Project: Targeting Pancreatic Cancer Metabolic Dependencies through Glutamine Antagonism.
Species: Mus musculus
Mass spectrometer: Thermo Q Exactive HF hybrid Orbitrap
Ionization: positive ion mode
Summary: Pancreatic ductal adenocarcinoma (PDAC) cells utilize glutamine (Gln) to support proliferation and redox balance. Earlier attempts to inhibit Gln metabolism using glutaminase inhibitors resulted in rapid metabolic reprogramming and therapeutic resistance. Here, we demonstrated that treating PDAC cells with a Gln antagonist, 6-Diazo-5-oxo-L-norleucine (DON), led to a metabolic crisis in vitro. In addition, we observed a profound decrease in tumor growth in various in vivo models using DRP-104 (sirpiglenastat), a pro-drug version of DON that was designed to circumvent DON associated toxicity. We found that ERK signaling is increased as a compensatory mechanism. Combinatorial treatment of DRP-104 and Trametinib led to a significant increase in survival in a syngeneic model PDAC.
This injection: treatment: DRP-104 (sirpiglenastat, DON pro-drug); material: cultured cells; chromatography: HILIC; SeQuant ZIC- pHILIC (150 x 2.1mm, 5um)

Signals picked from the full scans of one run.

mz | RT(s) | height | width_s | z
77.991 | 503 | 7.5e4 | 14 | -
487.177 | 504 | 1.1e5 | 14 | -
186.076 | 504 | 5.1e4 | 20 | -
455.179 | 506 | 2.1e5 | 16 | 1
282.048 | 506 | 5.0e4 | 17 | -
115.123 | 506 | 4.8e4 | 72 | -
173.042 | 506 | 3.6e4 | 9 | -
160.060 | 506 | 3.3e4 | 16 | -
121.834 | 506 | 3.3e4 | 17 | -
151.062 | 507 | 3.4e4 | 12 | -
128.954 | 508 | 8.9e4 | 33 | -
78.014 | 508 | 8.8e4 | 5 | -
245.096 | 508 | 6.0e4 | 16 | -
96.045 | 508 | 5.7e4 | 19 | -
227.114 | 508 | 3.3e4 | 25 | -
217.107 | 508 | 3.3e4 | 12 | -
258.119 | 508 | 3.2e4 | 11 | -
121.922 | 508 | 3.2e4 | 27 | -
477.161 | 510 | 2.0e5 | 16 | 1
68.050 | 510 | 1.1e5 | 6 | -
121.899 | 510 | 9.7e4 | 11 | -
147.984 | 510 | 7.1e4 | 62 | -
461.137 | 510 | 6.6e4 | 39 | -
121.877 | 511 | 1.2e5 | 8 | -
121.901 | 511 | 9.5e4 | 13 | -
111.056 | 511 | 8.2e4 | 23 | -
78.002 | 511 | 7.1e4 | 12 | -
212.034 | 511 | 7.0e4 | 17 | -
656.251 | 511 | 5.5e4 | 52 | -
212.208 | 511 | 5.2e4 | 18 | -
227.175 | 511 | 3.3e4 | 68 | -
185.092 | 512 | 1.1e5 | 12 | -
194.054 | 512 | 1.1e5 | 13 | -
78.012 | 512 | 1.0e5 | 14 | -
77.990 | 512 | 9.0e4 | 8 | -
383.158 | 512 | 8.5e4 | 16 | -
427.122 | 512 | 4.6e4 | 17 | -
212.063 | 512 | 3.2e4 | 23 | -
74.024 | 514 | 1.0e5 | 14 | -
144.035 | 514 | 1.0e5 | 12 | -
145.062 | 514 | 5.6e4 | 15 | -
100.040 | 514 | 5.4e4 | 45 | -
144.097 | 515 | 1.3e5 | 14 | -
99.057 | 515 | 6.5e4 | 14 | -
99.044 | 515 | 5.9e4 | 14 | -
252.048 | 515 | 5.8e4 | 32 | -
205.118 | 515 | 5.6e4 | 17 | -
81.034 | 515 | 4.9e4 | 16 | -
144.003 | 515 | 4.0e4 | 17 | -
166.975 | 515 | 3.8e4 | 34 | -
144.034 | 516 | 1.1e5 | 12 | -
121.856 | 516 | 9.4e4 | 7 | -
77.991 | 516 | 8.7e4 | 10 | -
98.043 | 516 | 8.6e4 | 8 | -
185.092 | 516 | 7.7e4 | 9 | -
72.045 | 516 | 4.7e4 | 17 | -
78.025 | 516 | 4.1e4 | 9 | -
144.128 | 516 | 4.0e4 | 16 | -
82.066 | 516 | 3.6e4 | 21 | -
121.878 | 518 | 9.9e4 | 8 | -
146.072 | 518 | 3.6e4 | 13 | -
229.154 | 519 | 8.8e4 | 19 | -
212.151 | 520 | 1.9e5 | 22 | -
121.876 | 520 | 1.0e5 | 8 | -
121.855 | 520 | 8.9e4 | 22 | -
121.898 | 520 | 8.5e4 | 5 | -
77.979 | 520 | 3.9e4 | 41 | -
190.012 | 522 | 1.1e5 | 14 | -
78.013 | 522 | 9.1e4 | 11 | -
385.125 | 522 | 7.2e4 | 13 | -
194.048 | 522 | 3.5e4 | 33 | -
138.973 | 524 | 1.4e5 | 20 | -
78.002 | 524 | 7.0e4 | 6 | -
241.154 | 524 | 6.4e4 | 78 | -
257.124 | 524 | 3.9e4 | 25 | -
171.149 | 525 | 9.7e4 | 93 | -
153.054 | 525 | 6.4e4 | 14 | -
408.122 | 525 | 6.0e4 | 13 | -
193.133 | 525 | 5.3e4 | 76 | -
109.101 | 525 | 3.3e4 | 54 | -
77.979 | 526 | 4.3e4 | 23 | -
288.202 | 528 | 4.5e4 | 27 | -
679.248 | 528 | 3.7e4 | 28 | -
212.163 | 528 | 3.3e4 | 20 | -
88.076 | 529 | 1.2e5 | 23 | -
121.900 | 529 | 1.2e5 | 19 | -
77.990 | 529 | 8.4e4 | 14 | -
121.922 | 529 | 3.9e4 | 24 | -
338.155 | 531 | 1.2e5 | 14 | -
77.991 | 531 | 9.8e4 | 12 | -
121.856 | 531 | 9.2e4 | 7 | -
84.081 | 531 | 4.2e4 | 20 | -
244.190 | 531 | 3.3e4 | 61 | -
217.118 | 532 | 2.2e5 | 23 | 1
212.150 | 532 | 2.1e5 | 8 | -
103.956 | 532 | 1.3e5 | 117 | -
78.013 | 532 | 1.1e5 | 15 | -
252.119 | 532 | 9.4e4 | 16 | -
279.055 | 532 | 8.7e4 | 19 | -
228.196 | 532 | 8.3e4 | 33 | -
211.365 | 532 | 7.2e4 | 18 | -
260.196 | 532 | 6.9e4 | 15 | -
491.158 | 532 | 6.7e4 | 13 | -
212.829 | 532 | 6.4e4 | 22 | -
189.025 | 532 | 6.0e4 | 21 | -
78.002 | 532 | 5.4e4 | 11 | -
78.025 | 532 | 5.3e4 | 12 | -
130.086 | 532 | 4.4e4 | 12 | -
121.833 | 532 | 3.6e4 | 21 | -
361.047 | 532 | 3.6e4 | 21 | -
243.206 | 532 | 3.5e4 | 32 | -
127.050 | 534 | 1.2e5 | 15 | -
339.065 | 534 | 1.1e5 | 21 | -
121.901 | 534 | 1.1e5 | 7 | -
78.002 | 534 | 7.8e4 | 12 | -
258.071 | 534 | 6.9e4 | 19 | -
786.162 | 534 | 6.4e4 | 19 | 1
114.055 | 534 | 4.8e4 | 18 | -
215.102 | 534 | 4.6e4 | 26 | -
188.054 | 534 | 4.3e4 | 14 | -
225.196 | 534 | 3.2e4 | 11 | -
121.857 | 535 | 1.2e5 | 8 | -
170.092 | 535 | 8.8e4 | 15 | -
118.109 | 535 | 7.3e4 | 8 | -
240.109 | 535 | 4.5e4 | 18 | -
212.126 | 535 | 4.1e4 | 47 | -
174.076 | 535 | 3.2e4 | 8 | -
270.144 | 536 | 1.2e5 | 19 | -
78.014 | 536 | 1.0e5 | 5 | -
78.003 | 536 | 1.0e5 | 9 | -
748.617 | 536 | 8.2e4 | 45 | -
456.143 | 536 | 4.5e4 | 11 | -
96.081 | 536 | 4.5e4 | 16 | -
336.325 | 536 | 3.5e4 | 9 | -
104.047 | 536 | 3.3e4 | 13 | -
373.137 | 536 | 3.3e4 | 18 | -
785.585 | 536 | 3.3e4 | 23 | -
212.206 | 538 | 8.2e4 | 18 | -
77.992 | 539 | 1.3e5 | 7 | -
257.149 | 539 | 1.1e5 | 22 | -
211.423 | 539 | 4.3e4 | 25 | -
73.079 | 539 | 4.0e4 | 10 | -
100.095 | 539 | 3.7e4 | 5 | -
132.066 | 539 | 3.3e4 | 18 | -
100.112 | 539 | 3.3e4 | 23 | -
123.097 | 540 | 2.5e5 | 12 | -
78.014 | 540 | 1.1e5 | 7 | -
257.185 | 540 | 1.0e5 | 18 | -
748.611 | 540 | 6.4e4 | 17 | -
119.083 | 540 | 6.2e4 | 13 | -
162.050 | 540 | 5.5e4 | 11 | -
540.165 | 540 | 4.8e4 | 15 | -
232.093 | 540 | 4.5e4 | 20 | -
257.001 | 540 | 3.6e4 | 18 | -
76.089 | 541 | 1.2e5 | 15 | -
487.532 | 541 | 7.5e4 | 7 | -
209.139 | 541 | 7.3e4 | 23 | -
252.048 | 541 | 6.1e4 | 46 | -
198.124 | 541 | 5.6e4 | 32 | -
168.064 | 541 | 3.2e4 | 11 | -
121.881 | 543 | 1.6e5 | 7 | -
116.046 | 543 | 9.3e4 | 18 | -
116.093 | 543 | 8.7e4 | 6 | -
118.063 | 543 | 8.5e4 | 10 | -
124.075 | 543 | 3.6e4 | 18 | -
121.864 | 543 | 3.5e4 | 16 | -
117.068 | 544 | 7.7e4 | 4 | -
228.196 | 544 | 7.5e4 | 13 | -
211.983 | 544 | 7.2e4 | 23 | -
121.925 | 544 | 4.8e4 | 9 | -
163.053 | 544 | 4.0e4 | 13 | -
236.081 | 544 | 3.9e4 | 55 | -
350.154 | 546 | 1.1e5 | 10 | -
135.030 | 546 | 5.8e4 | 15 | -
356.169 | 546 | 3.9e4 | 7 | -
143.081 | 546 | 3.2e4 | 14 | -
116.056 | 547 | 6.3e4 | 22 | -
195.122 | 547 | 3.2e4 | 39 | -
116.115 | 548 | 1.4e5 | 7 | -
77.990 | 548 | 1.4e5 | 7 | -
209.139 | 548 | 7.5e4 | 10 | -
311.179 | 548 | 6.3e4 | 28 | -
116.343 | 548 | 5.6e4 | 10 | -
322.054 | 550 | 2.5e5 | 19 | 1
121.856 | 550 | 1.9e5 | 9 | -
121.882 | 550 | 7.8e4 | 28 | -
328.161 | 550 | 6.6e4 | 19 | -
77.985 | 550 | 6.0e4 | 17 | -
121.890 | 550 | 5.5e4 | 12 | -
328.062 | 550 | 4.8e4 | 17 | -
209.640 | 550 | 4.7e4 | 11 | -
589.171 | 550 | 4.2e4 | 12 | -
77.975 | 550 | 3.5e4 | 21 | -
307.077 | 550 | 3.3e4 | 11 | -
121.901 | 551 | 2.2e5 | 5 | -
77.991 | 551 | 2.0e5 | 4 | -
116.116 | 551 | 1.8e5 | 8 | -
78.003 | 551 | 1.6e5 | 7 | -
517.167 | 551 | 1.6e5 | 19 | -
121.880 | 551 | 1.5e5 | 7 | -
